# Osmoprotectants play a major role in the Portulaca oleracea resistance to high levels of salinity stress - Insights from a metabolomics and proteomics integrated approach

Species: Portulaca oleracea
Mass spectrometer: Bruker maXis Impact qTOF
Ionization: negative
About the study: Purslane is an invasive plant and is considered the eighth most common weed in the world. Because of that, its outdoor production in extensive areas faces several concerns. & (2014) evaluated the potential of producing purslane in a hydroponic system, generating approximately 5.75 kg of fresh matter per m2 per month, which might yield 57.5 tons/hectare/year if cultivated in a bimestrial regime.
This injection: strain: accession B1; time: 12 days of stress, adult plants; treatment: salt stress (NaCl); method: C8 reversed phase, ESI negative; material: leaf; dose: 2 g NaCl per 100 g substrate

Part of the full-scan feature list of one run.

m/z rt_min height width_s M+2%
515.1 1.22 3.0e3 3 -
129.0 1.23 1.2e3 15 -
223.0 1.23 8.8e2 3 -
79.0 1.23 5.4e2 1 -
347.0 1.24 1.5e3 4 -
111.0 1.24 7.2e2 3 -
281.0 1.24 9.4e2 6 -
173.0 1.25 2.4e3 8 -
113.0 1.26 8.9e2 8 -
149.0 1.28 3.0e3 8 -
191.0 1.31 1.1e3 10 -
113.0 1.33 7.7e2 2 -
484.0 1.33 7.6e2 3 -
289.0 1.43 1.5e3 7 -
116.0 1.43 1.2e3 5 -
134.0 1.44 2.9e3 6 -
115.0 1.45 2.7e4 5 -
87.0 1.45 9.0e2 6 -
135.0 1.45 8.8e2 3 -
321.0 1.45 8.6e2 5 -
89.0 1.45 2.3e3 6 -
275.0 1.45 8.8e2 7 -
133.0 1.46 8.8e4 5 -
319.9 1.46 8.3e2 5 -
116.0 1.47 1.2e3 5 -
191.0 1.50 5.0e3 6 -
303.1 1.52 1.2e3 11 -
173.0 1.53 1.3e3 6 -
175.0 1.53 7.3e2 5 -
321.1 1.54 1.3e3 10 -
549.2 1.57 8.7e2 4 -
281.1 1.62 2.8e3 6 -
173.0 1.67 8.4e2 5 -
89.0 1.67 6.6e2 1 -
503.2 1.69 9.8e2 3 -
549.2 1.70 1.2e3 5 -
643.2 1.74 2.5e3 4 -
101.0 1.75 1.2e3 5 -
145.0 1.76 1.6e3 5 -
297.1 1.91 7.1e2 6 -
